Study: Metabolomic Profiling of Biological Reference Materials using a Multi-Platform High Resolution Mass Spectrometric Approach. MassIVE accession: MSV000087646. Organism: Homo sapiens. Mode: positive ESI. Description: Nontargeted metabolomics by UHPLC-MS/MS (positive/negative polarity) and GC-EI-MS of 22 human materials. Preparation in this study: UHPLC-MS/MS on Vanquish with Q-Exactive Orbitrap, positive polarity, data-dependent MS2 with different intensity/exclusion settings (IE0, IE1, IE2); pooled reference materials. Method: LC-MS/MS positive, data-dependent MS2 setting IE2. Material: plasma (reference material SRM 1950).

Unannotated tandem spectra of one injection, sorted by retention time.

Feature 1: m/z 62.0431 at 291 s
- Dominant: 62.0432
- Trace: 56.1432	52.6471

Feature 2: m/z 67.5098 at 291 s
- Dominant: 56.9651
- Minor: 67.5100	65.0387	64.7193	63.3135	57.0569

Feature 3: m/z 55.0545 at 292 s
- Dominant: 55.0545
- Major: 53.0389
- Minor: 53.0025
- Trace: 51.0233

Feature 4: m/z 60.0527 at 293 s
- Dominant: 60.0527	60.0446
- Major: 60.0810

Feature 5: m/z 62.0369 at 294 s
- Dominant: 62.0432	62.0369
- Minor: 62.0321

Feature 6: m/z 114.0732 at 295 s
- Dominant: 90.9475	72.9370
- Major: 91.0572
- Minor: 108.9581	86.0711	73.0467
- Trace: 72.0807	72.0443

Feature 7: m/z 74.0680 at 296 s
- Dominant: 56.0579
- Major: 74.0680
- Minor: 57.0338
- Trace: 57.0451	55.9346	54.0421

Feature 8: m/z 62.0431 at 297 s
- Dominant: 62.0432
- Trace: 59.5211	55.9283	53.6643	53.1469	52.6369

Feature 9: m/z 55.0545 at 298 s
- Dominant: 55.0545
- Major: 53.0389
- Minor: 53.0025
- Trace: 53.0137	51.0234

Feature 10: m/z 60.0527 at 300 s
- Dominant: 60.0527
- Trace: 54.0060

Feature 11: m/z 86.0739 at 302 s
- Dominant: 69.0699
- Major: 53.0025
- Minor: 55.0183

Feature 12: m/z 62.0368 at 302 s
- Dominant: 62.0369
- Trace: 59.5213	59.0570

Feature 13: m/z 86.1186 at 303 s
- Dominant: 69.0700	53.0025
- Major: 57.0576
- Minor: 69.0334

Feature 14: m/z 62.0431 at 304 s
- Dominant: 62.0432
- Trace: 60.0214	53.6061

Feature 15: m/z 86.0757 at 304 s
- Dominant: 69.0700	53.0025
- Minor: 57.0575	56.0592

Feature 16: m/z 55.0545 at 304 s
- Dominant: 55.0545
- Major: 53.0389
- Minor: 53.0025

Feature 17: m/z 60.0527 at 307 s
- Dominant: 60.0527
- Trace: 54.0060

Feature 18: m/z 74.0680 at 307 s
- Dominant: 56.0579
- Major: 74.0680
- Trace: 57.0337	55.9346	54.0422

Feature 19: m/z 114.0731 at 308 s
- Dominant: 90.9476	72.9371
- Major: 91.0572
- Minor: 108.9581	86.0712	73.0468
- Trace: 72.0808	68.0496

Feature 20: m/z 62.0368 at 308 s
- Dominant: 62.0369
- Trace: 59.5213

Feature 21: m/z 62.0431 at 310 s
- Dominant: 62.0432
- Trace: 53.7525

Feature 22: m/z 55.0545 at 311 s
- Dominant: 55.0545
- Major: 53.0389
- Minor: 53.0025
- Trace: 51.0233

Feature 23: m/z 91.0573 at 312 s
- Dominant: 91.0581	72.9371
- Major: 73.0468
- Minor: 79.0209
- Trace: 81.0003	65.0387	62.9899	61.0107	55.9347

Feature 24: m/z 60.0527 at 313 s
- Dominant: 60.0527	60.0446
- Major: 60.0810
- Trace: 59.9305	58.9641

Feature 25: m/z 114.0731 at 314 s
- Dominant: 90.9476	72.9371
- Major: 91.0573
- Minor: 108.9582	86.0711	73.0468
- Trace: 104.0816	97.0284	72.0809	68.0496

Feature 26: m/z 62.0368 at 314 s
- Dominant: 62.0368
- Trace: 59.5213

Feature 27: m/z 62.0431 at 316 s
- Dominant: 62.0432
- Trace: 59.5213

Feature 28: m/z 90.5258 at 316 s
- Dominant: 72.9371
- Minor: 79.0209	73.0467	72.0808	71.9293
- Trace: 81.0004	65.0387	62.9898	61.0105	55.9346

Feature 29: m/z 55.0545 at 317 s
- Dominant: 55.0545
- Major: 53.0389
- Minor: 53.0025
- Trace: 51.0232

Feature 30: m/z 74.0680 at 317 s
- Dominant: 56.0578
- Major: 74.0680
- Trace: 57.0337	55.9347	54.0423

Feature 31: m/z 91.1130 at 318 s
- Dominant: 72.9371
- Major: 73.0468
- Minor: 91.1132	79.0209	65.0387	62.9898	61.0107
- Trace: 81.0001

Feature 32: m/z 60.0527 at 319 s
- Dominant: 60.0527
- Trace: 54.0058

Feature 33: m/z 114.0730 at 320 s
- Dominant: 90.9476	72.9371
- Minor: 108.9582	91.0572	86.0712
- Trace: 73.0467	72.0807

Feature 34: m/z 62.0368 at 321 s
- Dominant: 62.0369
- Trace: 59.5210

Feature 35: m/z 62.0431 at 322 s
- Dominant: 62.0432
- Trace: 59.5213

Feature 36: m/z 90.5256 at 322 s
- Dominant: 72.9371
- Major: 73.0468
- Minor: 79.0210	72.0807	71.9294
- Trace: 81.0002	65.0386	62.9898	61.0106	56.9650	55.9345

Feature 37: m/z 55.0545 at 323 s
- Dominant: 55.0545
- Major: 53.0389
- Minor: 53.0025
- Trace: 53.0137	51.0233

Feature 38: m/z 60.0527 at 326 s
- Dominant: 60.0527
- Trace: 54.0059

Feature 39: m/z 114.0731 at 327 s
- Dominant: 90.9476	72.9371
- Minor: 108.9582	91.0572
- Trace: 86.0712	73.0468	72.0807

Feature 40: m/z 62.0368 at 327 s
- Dominant: 62.0369
- Trace: 57.8652

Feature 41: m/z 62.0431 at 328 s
- Dominant: 62.0432
- Trace: 50.3967

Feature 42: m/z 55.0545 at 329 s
- Dominant: 55.0545
- Major: 53.0389
- Minor: 53.0025
- Trace: 51.0233

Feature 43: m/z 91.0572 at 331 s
- Dominant: 91.0580	72.9371
- Major: 73.0467
- Minor: 79.0209
- Trace: 81.0002	65.0387	62.9897	61.0106	56.9652	55.9346

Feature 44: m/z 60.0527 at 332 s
- Dominant: 60.0527
- Trace: 54.0059	53.9569

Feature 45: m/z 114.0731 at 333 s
- Dominant: 90.9476	72.9371
- Minor: 108.9582	91.0572	86.0712
- Trace: 73.0467	72.0808	68.0495

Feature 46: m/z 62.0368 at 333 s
- Dominant: 62.0369
- Trace: 59.5213	56.3652	53.3422	51.5296

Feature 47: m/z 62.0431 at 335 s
- Dominant: 62.0432
- Trace: 57.8992

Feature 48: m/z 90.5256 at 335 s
- Dominant: 72.9371
- Major: 73.0468	72.0808
- Minor: 79.0211	71.9293
- Trace: 81.0002	65.0388	62.9898	56.9650	55.9345

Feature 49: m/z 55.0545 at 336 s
- Dominant: 55.0545
- Major: 53.0389
- Minor: 53.0025
- Trace: 51.0232

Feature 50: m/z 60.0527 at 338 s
- Dominant: 60.0527
- Trace: 54.0059

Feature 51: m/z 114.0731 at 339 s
- Dominant: 90.9476	72.9371
- Minor: 108.9582	91.0573
- Trace: 86.0712	73.0468	72.0808

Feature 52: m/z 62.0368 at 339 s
- Dominant: 62.0369
- Minor: 59.5214

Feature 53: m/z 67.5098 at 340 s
- Dominant: 56.9650
- Minor: 67.5100	65.0386	57.2540	52.2042

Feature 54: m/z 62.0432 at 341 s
- Dominant: 62.0432
- Trace: 59.5214

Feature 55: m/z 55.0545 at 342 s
- Dominant: 55.0545
- Major: 53.0389
- Minor: 53.0025
- Trace: 51.0233

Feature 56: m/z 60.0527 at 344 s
- Dominant: 60.0527
- Trace: 54.0058

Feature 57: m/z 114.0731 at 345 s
- Dominant: 90.9476	72.9371
- Minor: 108.9582	91.0573	86.0712
- Trace: 86.0602	73.0467	72.0808

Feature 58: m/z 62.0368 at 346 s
- Dominant: 62.0369
- Minor: 59.5215
- Trace: 54.1151

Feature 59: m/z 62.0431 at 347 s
- Dominant: 62.0432
- Trace: 59.5213	56.9511	56.5291	54.5653	53.8745

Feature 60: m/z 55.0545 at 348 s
- Dominant: 55.0545
- Major: 53.0389
- Minor: 53.0025
- Trace: 51.0233

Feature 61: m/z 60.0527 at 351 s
- Dominant: 60.0527	60.0446
- Major: 60.0810
- Trace: 59.9305

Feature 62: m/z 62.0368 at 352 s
- Dominant: 62.0432	62.0369
- Minor: 62.0321

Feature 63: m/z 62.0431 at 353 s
- Dominant: 62.0432	62.0369
- Minor: 62.0321

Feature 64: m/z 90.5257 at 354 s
- Dominant: 72.9371
- Major: 73.0468	72.0807
- Minor: 79.0208	71.9293
- Trace: 81.0004	65.0387	62.9897	61.0105	55.9347	55.0546

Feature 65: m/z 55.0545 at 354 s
- Dominant: 55.0545
- Major: 53.0389
- Minor: 53.0025
- Trace: 51.0233

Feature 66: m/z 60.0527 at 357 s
- Dominant: 60.0527
- Trace: 54.0058

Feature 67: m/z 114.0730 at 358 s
- Dominant: 90.9476	72.9371
- Minor: 108.9582	91.0572
- Trace: 86.0712	73.0467	72.0808

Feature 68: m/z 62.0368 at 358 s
- Dominant: 62.0369
- Trace: 58.4310	56.9715	56.8868	56.0444

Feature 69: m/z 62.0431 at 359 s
- Dominant: 62.0432
- Trace: 54.9345

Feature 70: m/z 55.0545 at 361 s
- Dominant: 55.0545
- Major: 53.0389
- Minor: 53.0025
- Trace: 51.0232

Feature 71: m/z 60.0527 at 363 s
- Dominant: 60.0527
- Trace: 54.0058

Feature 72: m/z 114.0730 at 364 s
- Dominant: 90.9476	72.9371
- Major: 91.0573
- Minor: 108.9582	86.0711	73.0468
- Trace: 72.0808

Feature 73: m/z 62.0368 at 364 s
- Dominant: 62.0368
- Trace: 59.5213	52.4598

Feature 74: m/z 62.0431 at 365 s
- Dominant: 62.0432
- Trace: 59.5214
